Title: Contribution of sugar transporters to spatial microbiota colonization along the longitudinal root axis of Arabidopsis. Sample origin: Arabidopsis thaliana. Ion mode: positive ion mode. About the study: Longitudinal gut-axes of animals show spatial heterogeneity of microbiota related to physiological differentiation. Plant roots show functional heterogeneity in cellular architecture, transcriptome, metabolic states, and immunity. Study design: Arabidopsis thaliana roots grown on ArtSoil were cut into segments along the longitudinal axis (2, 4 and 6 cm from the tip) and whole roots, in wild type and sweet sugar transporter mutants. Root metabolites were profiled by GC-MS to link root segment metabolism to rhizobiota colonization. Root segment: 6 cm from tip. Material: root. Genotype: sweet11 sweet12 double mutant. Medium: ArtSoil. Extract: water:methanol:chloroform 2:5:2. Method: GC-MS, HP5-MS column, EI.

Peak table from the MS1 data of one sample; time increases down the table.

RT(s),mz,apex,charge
1436,222.1,2.6e3,-
1436,152.1,2.1e3,-
1436,241.2,6.2e3,-
1436,204.1,5.8e3,-
1436,353.3,3.5e3,-
1436,89.0,3.1e3,-
1436,84.1,2.5e3,-
1441,215.1,3.0e3,-
1444,67.0,2.4e3,-
1462,221.1,6.1e3,-
1463,295.0,2.1e3,-
1465,484.4,2.3e3,-
1480,415.0,3.5e3,-
1480,370.1,2.4e3,-
1480,324.9,2.2e3,-
1480,283.0,7.1e3,1
1480,205.0,4.5e3,-
1480,279.0,2.3e3,-
1480,145.0,2.1e3,-
1481,295.1,1.2e4,1
1481,341.0,1.2e4,1
1481,282.0,1.0e4,-
1481,267.0,6.5e3,1
1481,431.1,6.3e3,1
1481,451.2,3.6e3,1
1481,401.0,3.2e3,1
1481,503.1,6.8e3,-
1481,369.1,6.4e3,-
1481,504.1,4.0e3,-
1481,505.1,2.8e3,1
1481,243.1,2.6e3,-
1481,319.1,2.1e3,-
1481,204.1,1.1e4,-
1481,129.0,5.3e3,-
1481,437.2,4.8e3,1
1481,271.1,3.6e3,1
1481,206.1,2.4e3,-
1481,169.0,5.2e3,-
1497,236.1,7.6e3,-
1497,85.1,3.8e3,-
1497,67.0,2.0e3,-
1497,179.0,6.2e3,-
1497,99.0,2.2e3,-
1497,219.1,7.6e3,-
1497,192.0,4.6e3,-
1497,71.1,4.4e3,-
1497,221.0,4.1e3,-
1497,238.1,4.0e3,-
1497,237.0,2.7e3,-
1497,488.4,4.8e3,1
1497,220.0,2.1e3,-
1527,67.0,2.1e3,-
1529,129.0,5.8e3,-
1550,415.0,2.2e3,-
1550,341.0,7.5e3,-
1550,356.1,8.1e3,-
1550,222.0,5.5e3,-
1550,223.0,3.5e3,-
1551,429.1,1.3e4,-
1551,295.1,7.3e3,-
1551,357.1,5.0e3,-
1551,369.1,5.0e3,1
1551,431.1,4.4e3,1
1551,342.0,3.0e3,-
1551,296.0,2.5e3,-
1551,504.1,2.3e3,-
1551,400.9,2.2e3,-
1551,355.1,1.9e4,-
1551,265.0,2.6e3,-
1551,505.1,2.1e3,1
1551,430.1,5.9e3,-
1551,503.1,4.8e3,-
1556,316.2,7.9e3,-
1556,67.0,2.1e3,-
1557,175.1,3.9e3,-
1569,97.0,2.8e3,-
1574,397.3,3.7e3,-
1575,204.1,9.2e3,-
1593,219.0,4.0e3,-
1594,576.5,3.3e3,1
